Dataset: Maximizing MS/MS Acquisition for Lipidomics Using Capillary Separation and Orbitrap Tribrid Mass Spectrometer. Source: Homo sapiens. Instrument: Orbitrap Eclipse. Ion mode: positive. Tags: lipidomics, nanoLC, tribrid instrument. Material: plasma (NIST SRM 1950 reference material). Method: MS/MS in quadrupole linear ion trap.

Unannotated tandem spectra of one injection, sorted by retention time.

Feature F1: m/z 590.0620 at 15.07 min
62.021 <9>, 71.043 <57>, 86.086 <7>, 89.057 <33>, 90.056 <9>,
114.005 <100>, 121.053 <6>, 130.005 <12>, 131.097 <12>, 132.093 <10>,
133.108 <30>, 134.073 <11>, 147.000 <7>, 165.059 <8>, 177.058 <11>,
178.156 <5>, 183.998 <6>, 247.229 <7>, 248.168 <7>, 249.125 <6>,
291.223 <12>, 292.313 <10>, 293.206 <11>, 387.253 <7>, 449.213 <5>,
490.072 <19>, 533.342 <15>, 575.475 <13>

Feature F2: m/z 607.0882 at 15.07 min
68.981 <12>, 69.981 <3>, 84.087 <3>, 86.054 <10>, 87.015 <70>,
104.058 <7>, 111.962 <34>, 112.997 <8>, 130.074 <100>, 131.024 <53>,
184.095 <4>, 225.149 <3>, 239.174 <2>, 267.787 <3>, 323.839 <2>,
351.155 <2>, 369.071 <4>, 485.133 <2>, 546.931 <7>, 547.543 <3>,
578.252 <3>, 590.108 <4>, 591.088 <37>, 591.760 <2>

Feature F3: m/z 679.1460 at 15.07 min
85.080 <17>, 89.080 <100>, 90.065 <10>, 120.982 <14>, 122.029 <5>,
123.081 <6>, 131.035 <12>, 133.031 <89>, 134.026 <21>, 140.020 <73>,
146.972 <14>, 148.036 <5>, 163.065 <5>, 165.000 <13>, 166.079 <20>,
174.995 <9>, 177.123 <29>, 178.044 <6>, 184.052 <8>, 209.039 <9>,
247.302 <25>, 248.233 <26>, 290.239 <6>, 291.230 <38>, 292.270 <51>,
335.204 <5>, 336.310 <6>, 662.508 <13>

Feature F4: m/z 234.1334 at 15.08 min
44.909 <18>, 54.891 <17>, 57.019 <18>, 67.059 <5>, 71.005 <8>,
81.060 <4>, 83.017 <7>, 84.962 <7>, 89.036 <8>, 93.095 <8>,
97.022 <5>, 99.031 <4>, 101.108 <18>, 111.040 <60>, 122.095 <8>,
129.038 <16>, 147.063 <6>, 150.108 <4>, 154.987 <70>, 173.051 <100>,
176.865 <4>, 177.995 <6>, 188.068 <4>, 191.868 <7>, 199.032 <6>,
216.080 <9>, 217.185 <95>, 219.043 <8>

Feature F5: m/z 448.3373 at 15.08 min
56.903 <38>, 71.011 <31>, 73.071 <10>, 85.020 <31>, 87.015 <7>,
89.035 <100>, 90.097 <17>, 93.075 <7>, 94.997 <9>, 119.134 <8>,
121.017 <56>, 122.039 <31>, 133.047 <66>, 134.033 <8>, 149.106 <48>,
150.091 <11>, 151.054 <8>, 165.147 <24>, 165.948 <20>, 166.925 <8>,
177.089 <19>, 201.174 <6>, 276.157 <6>, 342.980 <6>, 359.784 <8>,
360.882 <8>, 361.873 <15>, 430.331 <12>

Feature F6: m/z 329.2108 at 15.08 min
57.078 <8>, 71.059 <5>, 95.069 <5>, 97.061 <9>, 99.001 <100>,
109.087 <5>, 121.057 <5>, 128.964 <12>, 137.103 <6>, 138.982 <6>,
149.061 <6>, 157.060 <9>, 175.137 <11>, 177.048 <10>, 185.038 <6>,
187.116 <67>, 189.097 <7>, 199.096 <6>, 213.035 <8>, 221.223 <6>,
222.050 <11>, 227.173 <14>, 240.100 <19>, 245.073 <5>, 255.068 <6>,
269.156 <23>, 273.068 <9>, 311.159 <15>

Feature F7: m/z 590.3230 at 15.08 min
130.171 <70>, 133.149 <100>, 147.107 <10>, 149.143 <6>, 163.147 <5>,
165.181 <30>, 167.175 <4>, 175.178 <5>, 177.097 <32>, 191.155 <7>,
193.120 <4>, 209.175 <15>, 211.188 <4>, 221.190 <6>, 235.179 <5>,
247.240 <39>, 255.186 <4>, 273.286 <8>, 289.287 <4>, 291.307 <87>,
317.312 <4>, 335.286 <14>, 359.225 <5>, 403.239 <3>, 447.299 <22>,
529.451 <3>, 573.463 <31>, 590.320 <12>

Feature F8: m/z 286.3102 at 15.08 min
54.984 <23>, 56.911 <36>, 57.966 <4>, 69.028 <36>, 71.080 <20>,
81.102 <8>, 83.080 <28>, 85.055 <17>, 86.122 <4>, 93.070 <5>,
95.103 <6>, 109.093 <5>, 123.104 <9>, 124.962 <5>, 143.145 <4>,
153.023 <4>, 155.019 <4>, 159.915 <4>, 200.995 <28>, 218.982 <5>,
223.171 <4>, 227.268 <4>, 233.140 <5>, 240.093 <4>, 251.304 <7>,
268.236 <100>, 269.180 <10>, 269.879 <9>

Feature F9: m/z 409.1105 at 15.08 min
56.927 <6>, 81.041 <6>, 83.079 <5>, 109.100 <7>, 121.087 <5>,
123.086 <14>, 135.090 <7>, 137.007 <5>, 152.959 <5>, 163.065 <8>,
195.059 <6>, 197.087 <7>, 211.066 <9>, 228.917 <100>, 230.790 <7>,
239.068 <7>, 246.933 <5>, 247.271 <7>, 270.699 <5>, 271.050 <79>,
289.113 <10>, 333.295 <6>, 335.211 <9>, 348.905 <6>, 349.238 <13>,
353.257 <10>, 373.255 <15>, 391.230 <29>

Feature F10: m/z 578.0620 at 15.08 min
58.961 <27>, 74.033 <24>, 99.913 <32>, 101.118 <15>, 115.061 <14>,
118.999 <14>, 123.049 <26>, 132.996 <23>, 183.915 <28>, 233.098 <13>,
298.079 <18>, 321.224 <13>, 334.870 <20>, 353.077 <16>, 355.851 <31>,
356.320 <23>, 383.024 <14>, 384.692 <12>, 426.044 <17>, 441.042 <22>,
489.990 <100>, 490.514 <48>, 519.233 <16>, 530.614 <15>, 533.965 <54>,
537.643 <15>, 542.345 <13>, 560.044 <18>

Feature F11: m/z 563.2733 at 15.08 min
58.942 <3>, 86.996 <8>, 104.093 <4>, 117.035 <3>, 119.030 <3>,
123.126 <8>, 128.862 <2>, 133.035 <9>, 136.066 <100>, 148.929 <2>,
183.961 <2>, 218.204 <3>, 293.218 <2>, 431.471 <2>, 461.405 <2>,
469.366 <2>, 545.531 <2>

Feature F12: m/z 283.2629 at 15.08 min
54.909 <14>, 56.024 <5>, 57.007 <12>, 60.013 <4>, 66.991 <3>,
68.972 <8>, 71.053 <5>, 81.058 <7>, 83.009 <8>, 84.080 <7>,
85.083 <4>, 86.064 <3>, 88.050 <49>, 89.040 <28>, 95.053 <11>,
97.069 <4>, 98.059 <3>, 109.137 <5>, 110.024 <3>, 122.075 <3>,
123.130 <6>, 135.999 <3>, 142.106 <98>, 143.071 <100>, 144.991 <5>,
202.117 <3>, 224.126 <3>, 266.261 <3>
